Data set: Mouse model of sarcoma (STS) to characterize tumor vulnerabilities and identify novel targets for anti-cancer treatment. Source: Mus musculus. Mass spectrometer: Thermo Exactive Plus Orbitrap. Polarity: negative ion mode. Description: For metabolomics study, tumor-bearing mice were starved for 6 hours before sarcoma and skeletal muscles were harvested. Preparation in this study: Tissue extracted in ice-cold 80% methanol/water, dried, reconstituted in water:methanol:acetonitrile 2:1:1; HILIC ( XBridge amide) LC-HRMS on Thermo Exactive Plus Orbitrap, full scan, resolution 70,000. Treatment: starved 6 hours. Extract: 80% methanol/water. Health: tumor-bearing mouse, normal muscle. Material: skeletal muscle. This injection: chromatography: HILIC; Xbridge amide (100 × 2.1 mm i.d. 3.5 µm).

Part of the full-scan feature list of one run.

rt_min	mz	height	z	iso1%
5.92	143.035	1.1e4	-	-
5.92	141.092	6.0e3	-	-
5.92	768.553	5.9e3	-	-
5.94	842.597	3.0e5	1	51
5.94	748.534	4.9e4	1	45
5.94	173.072	1.8e4	-	-
5.94	156.103	1.6e4	-	-
5.94	163.054	1.2e4	-	-
5.94	93.624	9.2e3	-	-
5.94	760.534	6.1e3	-	-
5.94	125.900	6.1e3	-	-
5.97	309.113	2.8e4	-	-
5.97	122.033	6.7e3	-	-
5.99	163.056	1.2e4	-	-
5.99	195.045	9.1e3	-	-
6.02	97.030	8.6e3	-	-
6.02	165.019	6.1e3	-	-
6.04	199.038	1.4e5	1	7
6.04	209.067	1.1e5	-	-
6.04	327.130	3.4e4	1	13
6.04	245.064	3.4e4	-	-
6.07	265.075	5.4e4	1	12
6.07	854.596	2.8e4	-	-
6.07	698.517	2.1e4	1	49
6.07	223.094	1.1e4	-	-
6.07	213.186	9.7e3	-	-
6.07	89.028	9.3e3	-	-
6.07	185.043	7.7e3	-	-
6.07	750.542	7.4e3	-	-
6.09	113.024	3.7e4	-	-
6.09	163.070	9.1e3	-	-
6.09	125.024	8.5e3	-	-
6.14	880.609	7.0e3	1	61
6.17	804.580	4.4e4	1	44
6.17	826.600	1.6e4	1	45
6.17	855.600	1.5e4	1	31
6.17	852.617	1.5e4	1	50
6.17	800.586	1.2e4	1	55
6.17	85.004	6.4e3	-	-
6.19	141.011	7.1e3	-	-
6.19	236.079	6.6e3	-	-
6.19	779.569	6.5e3	-	-
6.24	724.532	3.3e4	1	45
6.24	302.100	1.6e4	-	-
6.24	173.082	7.8e3	-	-
6.27	127.001	2.9e4	-	-
6.27	127.040	1.6e4	-	-
6.27	157.051	9.1e3	-	-
6.27	134.973	6.5e3	-	-
6.29	155.002	8.4e4	-	-
6.29	110.036	3.1e4	-	-
6.29	176.984	2.2e4	-	-
6.29	109.052	1.5e4	-	-
6.29	169.087	9.2e3	-	-
6.29	243.075	6.9e3	-	-
6.29	167.071	6.8e3	-	-
6.29	158.989	6.1e3	-	-
6.29	202.030	6.1e3	-	-
6.32	141.012	7.5e3	-	-
6.37	147.045	1.6e5	-	-
6.39	157.123	1.4e5	-	-
6.39	114.936	6.0e4	-	-
6.39	142.020	4.3e4	-	-
6.39	232.975	1.2e4	-	-
6.39	125.900	5.9e3	-	-
6.42	182.049	4.9e4	-	-
6.42	217.083	1.9e4	-	-
6.42	340.059	1.8e4	-	-
6.42	802.599	8.9e3	-	-
6.42	89.027	8.5e3	-	-
6.42	99.182	7.1e3	-	-
6.42	168.060	6.3e3	-	-
6.42	87.841	6.0e3	-	-
6.44	146.046	6.9e4	-	-
6.49	147.045	3.4e5	-	-
6.51	225.065	1.7e4	-	-
6.51	232.059	8.7e3	-	-
6.53	246.075	1.0e5	1	11
6.53	285.086	3.4e4	1	15
6.53	204.080	1.9e4	-	-
6.53	262.049	1.2e4	-	-
6.53	164.002	1.1e4	-	-
6.53	130.993	1.0e4	-	-
6.53	97.041	8.2e3	-	-
6.53	199.098	7.1e3	-	-
6.53	122.072	7.1e3	-	-
6.53	90.958	6.3e3	-	-
6.55	204.064	3.3e4	-	-
6.55	99.056	1.2e4	-	-
6.55	206.155	9.2e3	-	-
6.55	187.010	7.0e3	-	-
6.55	185.082	6.1e3	-	-
6.57	87.045	1.9e5	-	-
6.57	114.936	5.9e4	-	-
6.57	88.040	4.5e4	-	-
6.57	159.093	1.5e4	-	-
6.57	144.049	1.2e4	-	-
6.57	117.056	1.1e4	-	-
6.57	203.071	1.1e4	-	-
6.57	183.103	1.1e4	-	-
6.57	134.865	8.9e3	-	-
6.59	131.084	1.4e5	-	-
6.59	260.060	9.3e3	-	-
6.59	112.015	8.8e3	-	-
6.61	164.078	6.3e4	-	-
6.63	130.079	2.5e5	-	-
6.63	116.051	9.5e4	-	-
6.63	716.526	2.3e4	-	-
6.63	222.030	1.9e4	-	-
6.63	306.084	1.6e4	-	-
6.63	398.157	1.6e4	-	-
6.63	110.025	1.5e4	-	-
6.65	792.581	2.4e5	1	49
6.65	143.046	2.2e5	-	-
6.65	233.078	2.2e5	1	12
6.65	864.581	1.6e5	-	-
6.65	868.612	1.3e5	1	53
6.65	227.202	9.9e4	-	-
6.65	219.175	8.3e4	-	-
6.65	116.072	5.2e4	-	-
6.65	362.121	5.2e4	-	-
6.65	887.655	5.1e4	1	39
6.65	830.595	4.6e4	1	55
6.65	327.182	3.7e4	-	-
6.65	356.159	3.4e4	-	-
6.65	766.544	3.2e4	-	-
6.65	710.317	2.7e4	-	-
6.65	923.652	2.4e4	-	-
6.65	139.051	2.2e4	-	-
6.65	301.052	2.2e4	-	-
6.65	351.133	2.2e4	-	-
6.65	356.104	1.8e4	-	-
6.67	269.055	2.9e5	1	10
6.67	317.148	1.7e5	1	17
6.67	190.051	1.1e5	-	-
6.67	296.074	8.4e4	-	-
6.67	146.061	6.3e4	-	-
6.67	844.612	5.0e4	1	51
6.67	183.041	4.3e4	-	-
6.67	119.050	3.9e4	-	-
6.67	115.051	3.8e4	-	-
6.67	241.217	3.4e4	-	-
6.67	761.587	2.8e4	1	36
6.67	170.057	1.3e4	-	-
6.67	296.082	1.1e4	-	-
6.67	218.103	1.0e4	-	-
6.69	130.070	1.7e5	-	-
6.69	228.064	1.2e5	-	-
6.69	144.045	1.1e5	-	-
6.69	165.069	5.7e4	-	-
6.69	135.050	4.8e4	-	-
6.69	913.668	3.6e4	1	45
6.69	235.109	3.0e4	-	-
6.69	911.652	2.6e4	-	-
6.69	748.534	2.4e4	-	-
6.69	389.310	1.4e4	-	-
6.71	130.102	2.1e5	-	-
6.71	135.031	1.5e5	-	-
6.71	963.687	1.4e5	1	57
6.71	863.655	8.9e4	1	42
6.71	231.135	8.1e4	-	-
6.71	314.065	6.3e4	-	-
6.71	287.052	5.3e4	-	-
6.71	256.236	5.1e4	-	-
6.71	792.548	5.0e4	-	-
6.71	185.112	4.8e4	-	-
6.71	146.025	4.7e4	-	-
6.71	224.165	4.1e4	-	-
6.71	306.058	4.0e4	-	-
6.71	293.176	3.8e4	-	-
6.71	939.684	3.8e4	1	44
6.71	118.066	3.1e4	-	-
6.71	265.044	2.9e4	-	-
6.71	191.108	2.9e4	-	-
6.71	203.989	1.6e4	-	-
6.71	544.317	1.5e4	-	-
6.71	767.547	1.4e4	-	-
6.71	937.665	1.3e4	-	-
6.73	130.136	2.5e5	-	-
6.73	130.070	2.4e5	-	-
6.73	889.670	2.3e5	1	44
6.73	207.077	8.5e4	-	-
6.73	173.009	8.1e4	-	-
6.73	416.022	4.1e4	-	-
6.73	284.268	4.1e4	-	-
6.73	246.064	4.0e4	-	-
6.73	333.123	4.0e4	-	-
6.73	396.139	3.8e4	-	-
6.73	244.059	3.8e4	-	-
6.73	123.902	3.5e4	-	-
6.73	203.104	3.4e4	-	-
6.73	316.062	2.3e4	-	-
6.73	283.069	1.2e4	-	-
6.75	270.096	1.1e5	-	-
6.75	261.182	8.5e4	-	-
6.75	227.140	5.9e4	-	-
6.75	301.162	5.0e4	-	-
6.75	436.241	4.7e4	-	-
6.75	139.001	3.9e4	-	-
6.75	151.026	3.6e4	-	-
